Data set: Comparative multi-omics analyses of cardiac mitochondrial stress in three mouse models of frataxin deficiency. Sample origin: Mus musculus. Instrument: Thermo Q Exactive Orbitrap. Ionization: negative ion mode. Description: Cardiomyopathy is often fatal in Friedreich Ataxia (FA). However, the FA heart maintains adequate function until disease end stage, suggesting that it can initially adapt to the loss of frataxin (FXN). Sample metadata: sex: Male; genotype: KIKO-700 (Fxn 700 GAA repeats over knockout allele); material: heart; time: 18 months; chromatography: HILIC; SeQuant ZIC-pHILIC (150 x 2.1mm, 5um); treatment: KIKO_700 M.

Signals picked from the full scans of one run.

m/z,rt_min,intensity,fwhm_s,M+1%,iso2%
223.020,13.09,1.5e4,9,-,-
296.895,13.09,1.3e4,14,-,-
94.981,13.12,3.5e4,291,-,-
128.030,13.12,3.1e4,67,-,-
125.047,13.12,1.8e4,30,-,-
121.004,13.12,1.6e4,35,-,-
125.044,13.12,1.6e4,68,-,-
132.973,13.14,1.5e5,7,-,-
133.005,13.14,7.8e4,17,-,-
123.028,13.14,2.3e4,41,-,-
204.030,13.14,2.1e4,260,-,-
144.038,13.14,2.0e4,285,-,-
109.000,13.14,1.9e4,184,-,-
153.067,13.14,1.9e4,20,-,-
89.003,13.14,1.7e4,18,-,-
125.900,13.14,1.5e4,6,-,-
326.111,13.16,1.1e5,319,16,-
158.046,13.16,6.3e4,417,-,-
238.976,13.16,4.7e4,13,-,-
470.909,13.16,3.6e4,10,-,-
142.014,13.16,2.8e4,326,-,-
202.072,13.16,2.7e4,75,-,-
196.061,13.16,2.2e4,293,-,-
201.136,13.16,2.0e4,21,-,-
236.999,13.16,1.8e4,13,-,-
129.970,13.16,1.8e4,56,-,-
133.007,13.18,1.5e5,14,15,-
350.950,13.18,8.7e4,12,-,-
372.932,13.18,4.8e4,10,-,-
115.000,13.18,3.9e4,21,-,-
274.955,13.18,3.8e4,14,-,-
215.017,13.18,3.6e4,12,-,-
154.996,13.18,3.1e4,15,-,-
128.031,13.18,2.8e4,21,-,-
352.926,13.18,2.5e4,8,-,-
182.009,13.18,2.0e4,35,-,-
168.067,13.18,2.0e4,287,-,-
116.043,13.18,1.8e4,278,-,-
144.045,13.18,1.6e4,47,-,-
289.018,13.20,9.8e4,12,-,-
290.981,13.20,6.9e4,10,-,-
232.939,13.20,4.7e4,19,-,-
131.091,13.20,1.8e4,6,-,-
351.037,13.20,1.8e4,12,-,-
350.938,13.20,1.7e4,10,-,-
677.962,13.20,1.4e4,5,-,-
72.993,13.22,9.5e4,96,-,-
386.969,13.22,8.8e4,10,-,-
101.036,13.22,4.2e4,162,-,-
177.019,13.22,4.2e4,105,-,-
154.025,13.22,3.9e4,8,-,-
133.225,13.22,3.5e4,14,-,-
132.805,13.22,3.4e4,17,-,-
579.986,13.22,3.3e4,10,-,-
192.067,13.22,2.6e4,41,-,-
161.006,13.22,2.3e4,14,-,-
267.036,13.22,2.2e4,10,-,-
130.015,13.22,2.1e4,256,-,-
338.989,13.22,2.0e4,12,-,-
172.025,13.22,1.7e4,12,-,-
266.968,13.25,3.2e4,18,-,-
115.007,13.25,2.4e4,21,-,-
139.023,13.25,2.3e4,153,-,-
132.643,13.25,2.2e4,9,-,-
181.025,13.25,2.0e4,251,-,-
188.035,13.25,1.8e4,44,-,-
148.023,13.25,1.7e4,12,-,-
331.948,13.25,1.7e4,15,-,-
114.003,13.25,1.7e4,284,-,-
119.039,13.25,1.5e4,9,-,-
460.028,13.27,9.4e4,15,-,-
133.024,13.27,5.9e4,15,-,-
133.032,13.27,4.0e4,14,-,-
482.010,13.27,2.7e4,13,-,-
145.087,13.27,2.6e4,47,-,-
268.916,13.27,2.2e4,28,-,-
194.046,13.27,2.1e4,285,-,-
125.047,13.27,1.7e4,133,-,-
156.001,13.27,1.6e4,38,-,-
131.054,13.27,1.6e4,31,-,-
215.005,13.27,1.2e4,10,-,-
117.008,13.29,3.7e4,23,-,-
155.035,13.29,3.1e4,294,-,-
303.012,13.29,3.0e4,18,-,-
401.029,13.29,2.6e4,12,-,-
163.004,13.29,2.3e4,289,-,-
558.004,13.29,1.9e4,9,-,-
476.958,13.31,1.1e5,22,-,-
574.936,13.31,4.8e4,22,-,-
415.026,13.31,4.0e4,9,-,-
384.033,13.31,3.0e4,14,-,-
189.031,13.31,2.9e4,258,-,-
742.038,13.31,2.0e4,9,-,-
119.030,13.31,2.0e4,283,-,-
118.005,13.31,1.9e4,60,-,-
140.072,13.31,1.6e4,27,-,-
644.062,13.31,1.6e4,9,-,-
141.019,13.33,4.9e4,21,-,-
535.037,13.33,3.3e4,17,-,-
567.052,13.33,2.8e4,15,-,-
472.063,13.33,2.3e4,12,-,-
227.202,13.33,2.0e4,187,-,-
132.982,13.33,1.8e4,26,-,-
127.077,13.33,1.6e4,23,-,-
197.057,13.33,1.5e4,8,-,-
622.080,13.35,1.2e5,13,16,-
736.988,13.35,4.7e4,15,-,-
175.025,13.35,3.4e4,27,-,-
111.045,13.35,1.9e4,19,-,-
169.025,13.35,1.8e4,275,-,-
144.981,13.35,1.4e4,30,-,-
429.020,13.37,6.6e4,13,-,-
349.022,13.37,4.0e4,25,-,-
169.098,13.37,2.0e4,257,-,-
176.046,13.37,1.7e4,258,-,-
171.041,13.37,1.6e4,271,-,-
197.045,13.37,1.4e4,17,-,-
454.977,13.40,1.1e5,18,-,-
541.034,13.40,1.0e5,14,-,-
199.001,13.40,5.7e4,15,-,-
801.063,13.40,5.3e4,10,-,-
779.081,13.40,4.9e4,10,-,-
758.969,13.40,2.6e4,15,-,-
188.056,13.40,2.1e4,267,-,-
341.025,13.42,1.2e5,17,-,-
358.948,13.42,1.1e5,17,19,-
566.051,13.42,9.0e4,17,-,-
639.011,13.42,8.1e4,14,18,-
617.029,13.42,4.7e4,13,-,-
281.004,13.42,4.2e4,15,-,-
660.993,13.42,2.3e4,15,-,-
212.980,13.42,2.1e4,14,-,-
164.994,13.42,1.7e4,96,-,-
117.015,13.42,1.7e4,71,-,-
138.067,13.42,1.3e4,20,-,-
182.997,13.44,5.0e4,17,-,-
137.987,13.44,3.7e4,25,-,-
536.069,13.44,3.4e4,15,-,-
197.895,13.44,2.6e4,18,-,-
182.009,13.44,2.0e4,110,-,-
177.047,13.44,2.0e4,25,-,-
190.051,13.44,1.7e4,75,-,-
163.018,13.44,1.7e4,10,-,-
316.981,13.44,1.6e4,12,-,-
431.036,13.46,2.6e4,12,-,-
409.067,13.46,2.3e4,12,-,-
134.036,13.46,2.2e4,292,-,-
118.041,13.46,2.0e4,250,-,-
257.007,13.46,1.8e4,12,-,-
178.884,13.46,1.6e4,16,-,-
349.054,13.46,1.4e4,9,-,-
130.060,13.46,1.3e4,9,-,-
467.044,13.48,7.2e4,13,-,-
387.081,13.48,6.0e4,16,-,-
357.070,13.48,3.8e4,17,-,-
416.966,13.48,3.7e4,12,-,-
498.941,13.48,3.2e4,22,-,-
400.963,13.48,1.9e4,9,-,-
114.030,13.48,1.8e4,189,-,-
451.049,13.48,1.6e4,7,-,-
460.985,13.48,1.4e4,9,-,-
154.975,13.48,1.4e4,10,-,-
122.036,13.48,1.4e4,9,-,-
314.019,13.50,6.3e4,29,-,-
596.918,13.50,3.0e4,12,-,-
274.872,13.50,2.6e4,17,-,-
72.009,13.50,1.8e4,258,-,-
165.019,13.53,1.0e5,22,-,-
263.475,13.53,6.4e4,27,-,-
402.995,13.53,6.2e4,16,-,-
742.068,13.53,5.4e4,16,33,-
280.013,13.53,2.5e4,25,-,-
377.013,13.53,2.0e4,14,-,-
300.039,13.53,1.7e4,11,-,-
334.880,13.53,1.6e4,16,-,-
153.067,13.53,1.3e4,18,-,-
296.008,13.55,5.6e4,33,-,-
552.108,13.55,2.1e4,11,-,-
254.913,13.57,6.0e4,21,-,-
119.039,13.57,1.7e4,32,-,-
161.010,13.57,1.3e4,12,-,-
177.048,13.59,2.2e4,64,-,-
304.992,13.59,2.0e4,14,-,-
132.038,13.59,1.9e4,248,-,-
109.008,13.59,1.6e4,22,-,-
328.937,13.59,1.4e4,9,-,-
336.887,13.61,4.6e4,22,-,-
198.918,13.61,4.3e4,60,-,-
293.486,13.61,3.6e4,35,-,-
625.947,13.61,2.4e4,22,-,-
564.063,13.61,1.9e4,12,-,-
168.041,13.61,1.5e4,24,-,-
603.964,13.61,1.4e4,8,-,-
238.910,13.61,1.4e4,14,-,-
434.865,13.64,2.6e4,17,-,-
149.988,13.64,2.4e4,155,-,-
527.970,13.64,2.2e4,32,-,-
485.099,13.64,1.9e4,31,-,-
316.044,13.64,1.9e4,21,-,-
308.058,13.64,1.4e4,50,-,-
